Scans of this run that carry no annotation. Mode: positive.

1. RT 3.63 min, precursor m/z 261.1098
peakList <- data.frame(mz = c(261.109, 242.058, 241.092, 214.925, 166.937, 105.030, 84.961),
  intensity = c(100, 11, 6, 6, 7, 6, 5))

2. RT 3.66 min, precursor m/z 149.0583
peakList <- data.frame(mz = c(149.060, 138.000, 135.105, 134.097, 128.021, 105.034),
  intensity = c(100, 3, 9, 2, 2, 17))

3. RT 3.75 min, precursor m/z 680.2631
peakList <- data.frame(mz = c(670.702, 607.158, 522.716, 475.454, 475.109, 440.989, 396.363, 371.878, 367.143, 366.141, 365.137, 338.106, 338.082, 337.105, 335.180, 318.900, 318.858, 316.870, 283.147, 215.020, 211.134, 209.052),
  intensity = c(3, 2, 2, 2, 3, 2, 3, 2, 6, 24, 100, 4, 5, 39, 2, 2, 3, 2, 2, 2, 2, 3))

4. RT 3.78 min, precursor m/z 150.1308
peakList <- data.frame(mz = c(150.128, 138.063, 135.104, 132.005, 106.035, 105.032, 95.047),
  intensity = c(100, 1, 10, 1, 1, 9, 2))

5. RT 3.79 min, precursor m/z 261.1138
peakList <- data.frame(mz = c(261.110, 234.900, 230.812, 220.024, 215.027, 213.980, 193.038),
  intensity = c(100, 6, 6, 6, 6, 7, 6))

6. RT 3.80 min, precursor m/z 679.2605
peakList <- data.frame(mz = c(645.975, 627.985, 613.887, 607.213, 603.916, 582.778, 544.832, 536.982, 439.223, 412.009, 409.055, 408.859, 383.823, 373.998, 368.686, 367.171, 366.138, 365.136, 361.933, 351.089, 348.928, 338.093, 337.104, 330.859, 303.193, 283.022, 282.009, 259.087, 256.043, 243.097, 239.040, 207.985, 164.932, 163.111, 161.021, 80.947),
  intensity = c(3, 3, 2, 2, 4, 3, 4, 2, 3, 2, 2, 3, 3, 3, 2, 3, 17, 100, 3, 2, 2, 8, 72, 4, 2, 2, 4, 2, 3, 6, 5, 3, 5, 2, 5, 3))

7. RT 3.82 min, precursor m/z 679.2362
peakList <- data.frame(mz = c(639.006, 632.270, 576.995, 483.531, 453.043, 448.911, 446.973, 434.902, 416.076, 367.146, 366.141, 365.136, 338.106, 337.898, 337.106, 306.842, 287.055, 270.117, 203.225, 182.987, 178.049, 173.883, 151.001, 105.035),
  intensity = c(2, 2, 2, 2, 2, 3, 2, 2, 3, 2, 32, 100, 8, 3, 44, 3, 3, 3, 3, 3, 2, 3, 2, 3))

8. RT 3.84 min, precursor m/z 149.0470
peakList <- data.frame(mz = c(135.103, 134.095, 127.985, 125.044, 106.037, 105.113, 105.092, 105.033),
  intensity = c(22, 11, 6, 7, 5, 5, 7, 100))

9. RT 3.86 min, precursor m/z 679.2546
peakList <- data.frame(mz = c(653.914, 608.562, 606.480, 605.684, 600.283, 594.781, 582.042, 577.989, 573.972, 500.765, 491.079, 488.902, 487.091, 473.028, 466.839, 452.745, 430.113, 402.092, 368.740, 366.138, 366.098, 365.136, 365.088, 345.910, 339.113, 338.110, 337.104, 337.056, 333.906, 324.849, 309.171, 296.931, 248.862, 243.097, 238.053, 91.062),
  intensity = c(3, 3, 4, 3, 3, 3, 3, 3, 3, 3, 3, 4, 5, 3, 3, 3, 3, 3, 3, 40, 7, 100, 8, 3, 3, 14, 70, 6, 3, 3, 4, 3, 3, 6, 4, 3))

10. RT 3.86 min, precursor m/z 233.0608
peakList <- data.frame(mz = c(228.892, 224.046, 215.019, 204.017, 197.986, 197.016, 190.921, 179.999, 170.985, 166.945, 158.925, 105.034),
  intensity = c(40, 38, 28, 30, 72, 33, 40, 35, 43, 52, 38, 100))

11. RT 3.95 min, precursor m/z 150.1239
peakList <- data.frame(mz = c(150.128, 135.919, 135.105, 134.098, 131.930, 106.036, 105.034, 99.007),
  intensity = c(100, 2, 11, 4, 3, 6, 12, 2))

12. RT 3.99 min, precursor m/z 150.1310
peakList <- data.frame(mz = c(150.128, 147.013, 140.989, 135.108, 134.100, 120.040, 105.031, 95.050, 77.039),
  intensity = c(100, 3, 3, 2, 2, 2, 11, 2, 2))

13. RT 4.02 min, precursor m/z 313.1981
peakList <- data.frame(mz = c(313.199, 311.216, 296.885, 266.701, 260.900, 247.168, 174.090, 167.068, 150.062, 149.061, 133.102, 131.000, 105.035, 99.079),
  intensity = c(14, 2, 2, 4, 3, 3, 2, 2, 6, 100, 2, 3, 20, 3))

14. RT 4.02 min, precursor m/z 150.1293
peakList <- data.frame(mz = c(150.128, 146.026, 135.106, 135.087, 134.100, 132.078, 132.010, 127.018, 105.048, 105.031, 104.969),
  intensity = c(100, 2, 5, 3, 2, 2, 2, 4, 3, 10, 3))

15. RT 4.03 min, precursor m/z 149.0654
peakList <- data.frame(mz = c(136.115, 136.047, 135.102, 134.093, 132.002, 108.902, 105.034, 97.990),
  intensity = c(9, 8, 27, 6, 10, 8, 100, 5))

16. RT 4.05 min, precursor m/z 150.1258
peakList <- data.frame(mz = c(150.128, 135.106, 134.095, 131.999, 123.083, 106.036, 105.034, 94.015),
  intensity = c(100, 14, 7, 2, 3, 4, 12, 2))

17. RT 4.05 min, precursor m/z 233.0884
peakList <- data.frame(mz = c(213.265, 209.070, 200.995, 200.071, 197.013, 141.957, 118.084, 105.039, 93.069, 83.021),
  intensity = c(36, 99, 27, 52, 41, 19, 22, 100, 19, 19))

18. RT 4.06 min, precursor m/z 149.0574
peakList <- data.frame(mz = c(149.059, 131.936, 106.035, 105.034, 95.045, 84.043),
  intensity = c(100, 1, 1, 15, 2, 2))

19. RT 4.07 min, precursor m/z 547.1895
peakList <- data.frame(mz = c(545.330, 526.990, 526.778, 517.259, 510.457, 496.463, 484.133, 476.014, 475.528, 439.163, 417.079, 399.076, 390.827, 381.846, 373.228, 347.029, 338.104, 338.066, 337.203, 337.104, 336.999, 335.112, 335.041, 330.003, 291.744, 254.925, 251.085, 246.960, 235.129, 234.085, 233.078, 233.050, 197.039, 178.992, 164.931, 163.066),
  intensity = c(5, 5, 7, 4, 6, 8, 7, 4, 7, 5, 7, 4, 5, 6, 4, 7, 36, 5, 4, 100, 5, 4, 9, 5, 9, 5, 4, 5, 6, 6, 30, 6, 5, 5, 5, 6))

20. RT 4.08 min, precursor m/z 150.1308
peakList <- data.frame(mz = c(140.041, 135.107, 132.070, 108.085, 105.033, 99.005, 77.038),
  intensity = c(15, 61, 20, 13, 100, 14, 11))

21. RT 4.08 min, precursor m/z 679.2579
peakList <- data.frame(mz = c(656.904, 637.920, 619.168, 618.084, 610.832, 585.920, 544.968, 524.772, 512.749, 508.807, 502.016, 500.754, 487.015, 423.035, 419.232, 407.020, 406.954, 390.815, 367.042, 366.140, 365.138, 359.002, 341.720, 338.107, 337.104, 335.184, 328.857, 316.961, 297.202, 272.952, 251.036, 220.904, 217.041, 181.092, 156.131, 153.914),
  intensity = c(2, 2, 3, 2, 2, 4, 2, 3, 3, 2, 4, 2, 3, 3, 3, 3, 2, 6, 2, 36, 100, 3, 3, 16, 62, 3, 3, 3, 3, 4, 2, 3, 3, 3, 2, 3))

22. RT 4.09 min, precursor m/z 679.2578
peakList <- data.frame(mz = c(660.341, 637.102, 620.090, 604.118, 579.083, 559.131, 557.508, 555.971, 542.524, 474.953, 366.145, 365.137, 347.082, 339.110, 338.110, 337.105, 335.195, 287.071, 273.961, 252.990, 243.995, 230.945, 216.918, 144.058),
  intensity = c(3, 3, 2, 2, 3, 2, 3, 3, 3, 2, 30, 100, 2, 2, 15, 51, 2, 3, 2, 2, 3, 3, 3, 3))

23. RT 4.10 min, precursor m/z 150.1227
peakList <- data.frame(mz = c(146.027, 135.103, 132.002, 121.034, 106.040, 105.034),
  intensity = c(19, 100, 21, 26, 26, 88))

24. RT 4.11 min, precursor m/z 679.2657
peakList <- data.frame(mz = c(654.982, 642.086, 641.101, 641.003, 638.942, 615.897, 595.924, 586.867, 572.847, 569.575, 563.012, 537.999, 494.461, 491.952, 475.093, 464.819, 443.880, 443.077, 412.980, 386.108, 367.141, 366.137, 366.078, 365.136, 365.051, 354.087, 339.143, 339.077, 338.113, 337.102, 310.089, 192.922, 173.094, 124.070),
  intensity = c(2, 3, 2, 5, 2, 3, 2, 3, 2, 2, 3, 2, 3, 2, 2, 3, 2, 3, 2, 3, 3, 24, 2, 100, 5, 2, 2, 3, 9, 68, 3, 5, 3, 4))

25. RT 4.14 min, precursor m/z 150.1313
peakList <- data.frame(mz = c(150.128, 135.104, 122.097, 106.036, 105.034, 95.048),
  intensity = c(100, 8, 3, 2, 12, 2))

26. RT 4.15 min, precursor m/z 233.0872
peakList <- data.frame(mz = c(230.994, 209.060, 197.012, 170.954, 166.944, 160.977, 105.034, 77.042),
  intensity = c(45, 45, 43, 47, 40, 34, 100, 38))

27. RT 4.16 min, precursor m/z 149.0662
peakList <- data.frame(mz = c(140.027, 135.108, 133.052, 132.004, 130.065, 120.073, 105.034),
  intensity = c(15, 39, 11, 17, 21, 14, 100))

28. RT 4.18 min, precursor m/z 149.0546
peakList <- data.frame(mz = c(135.107, 121.973, 105.033, 95.049),
  intensity = c(42, 14, 100, 14))

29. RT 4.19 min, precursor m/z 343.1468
peakList <- data.frame(mz = c(341.275, 313.213, 303.035, 300.880, 277.912, 274.078, 228.935, 222.934, 221.065, 197.016, 164.076, 163.075, 105.033, 84.954),
  intensity = c(4, 3, 2, 3, 3, 4, 4, 2, 2, 2, 15, 100, 22, 3))

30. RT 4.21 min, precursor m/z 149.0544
peakList <- data.frame(mz = c(135.107, 134.097, 130.088, 106.041, 105.959, 105.034),
  intensity = c(69, 7, 11, 9, 11, 100))

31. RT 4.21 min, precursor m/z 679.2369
peakList <- data.frame(mz = c(664.955, 657.931, 616.985, 603.657, 590.021, 552.827, 547.789, 544.988, 524.773, 517.017, 484.962, 483.202, 467.558, 437.148, 430.989, 426.808, 390.824, 387.824, 366.137, 365.135, 365.027, 339.103, 338.105, 337.725, 337.103, 320.905, 319.051, 294.007, 280.943, 276.941, 243.113, 233.118, 231.994, 193.041, 121.102, 113.989),
  intensity = c(2, 3, 4, 2, 2, 2, 3, 3, 2, 4, 3, 3, 3, 3, 4, 4, 2, 4, 22, 100, 4, 3, 11, 2, 60, 2, 3, 3, 4, 3, 4, 4, 2, 3, 2, 3))

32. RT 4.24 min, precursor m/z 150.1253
peakList <- data.frame(mz = c(150.127, 136.107, 135.106, 135.065, 134.103, 133.040, 132.077, 122.090, 120.078, 119.073, 117.089, 105.034),
  intensity = c(100, 4, 16, 2, 6, 2, 2, 3, 3, 3, 3, 9))

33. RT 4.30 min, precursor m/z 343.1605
peakList <- data.frame(mz = c(329.907, 309.214, 297.226, 285.059, 258.891, 255.015, 248.802, 245.856, 243.116, 234.920, 213.062, 210.962, 210.922, 204.893, 164.078, 163.076, 163.027, 106.032, 105.035),
  intensity = c(6, 4, 5, 5, 7, 5, 11, 6, 8, 6, 5, 6, 7, 9, 9, 100, 5, 9, 29))

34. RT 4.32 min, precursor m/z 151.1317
peakList <- data.frame(mz = c(151.130, 136.829, 135.140, 135.105, 134.097, 106.027, 105.033),
  intensity = c(100, 21, 12, 81, 19, 15, 15))

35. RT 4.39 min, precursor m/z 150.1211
peakList <- data.frame(mz = c(136.107, 135.103, 120.082, 105.034, 89.059, 74.979),
  intensity = c(9, 100, 6, 46, 10, 11))

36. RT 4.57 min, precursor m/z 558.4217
peakList <- data.frame(mz = c(558.425, 556.211, 550.390, 542.404, 541.388, 527.033, 507.160, 500.307, 492.066, 474.019, 462.822, 461.971, 445.047, 415.955, 407.154, 404.879, 395.113, 365.094, 345.208, 338.049, 337.110, 329.026, 309.241, 296.835, 291.199, 285.059, 283.017, 249.037, 248.884, 226.962, 216.055, 194.872, 175.134, 161.972),
  intensity = c(100, 52, 54, 100, 80, 63, 35, 33, 39, 43, 52, 39, 37, 56, 35, 30, 69, 48, 30, 52, 31, 46, 52, 54, 41, 54, 43, 33, 35, 46, 43, 59, 63, 48))

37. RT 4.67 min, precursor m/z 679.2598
peakList <- data.frame(mz = c(664.442, 557.033, 406.263, 388.975, 387.084, 367.143, 366.138, 365.136, 365.052, 361.187, 340.123, 339.111, 338.108, 337.105, 337.023, 328.843, 292.996, 277.181, 272.972, 234.016, 216.062, 179.004, 108.987),
  intensity = c(2, 2, 2, 3, 2, 3, 25, 100, 2, 2, 3, 3, 7, 50, 2, 2, 3, 3, 2, 2, 2, 2, 2))

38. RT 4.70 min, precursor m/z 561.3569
peakList <- data.frame(mz = c(561.359, 559.167, 559.021, 541.400, 531.974, 517.939, 489.498, 470.825, 424.897, 400.830, 378.839, 375.013, 367.144, 365.133, 363.050, 357.001, 356.859, 355.184, 282.870, 260.878, 249.162, 154.964, 117.090, 105.033),
  intensity = c(100, 5, 4, 6, 6, 4, 5, 5, 4, 5, 5, 6, 5, 12, 5, 5, 4, 5, 6, 4, 10, 4, 5, 5))

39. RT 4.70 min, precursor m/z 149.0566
peakList <- data.frame(mz = c(149.060, 138.000, 136.129, 135.105, 135.087, 105.034, 95.045),
  intensity = c(100, 4, 2, 12, 5, 15, 3))

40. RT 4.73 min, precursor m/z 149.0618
peakList <- data.frame(mz = c(149.060, 138.001, 135.105, 105.064, 105.033),
  intensity = c(100, 2, 13, 3, 17))

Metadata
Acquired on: maXis
Sample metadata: run type: blank
Data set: Danone fermentation study
Tags: fecal, fermentation, fermented foods
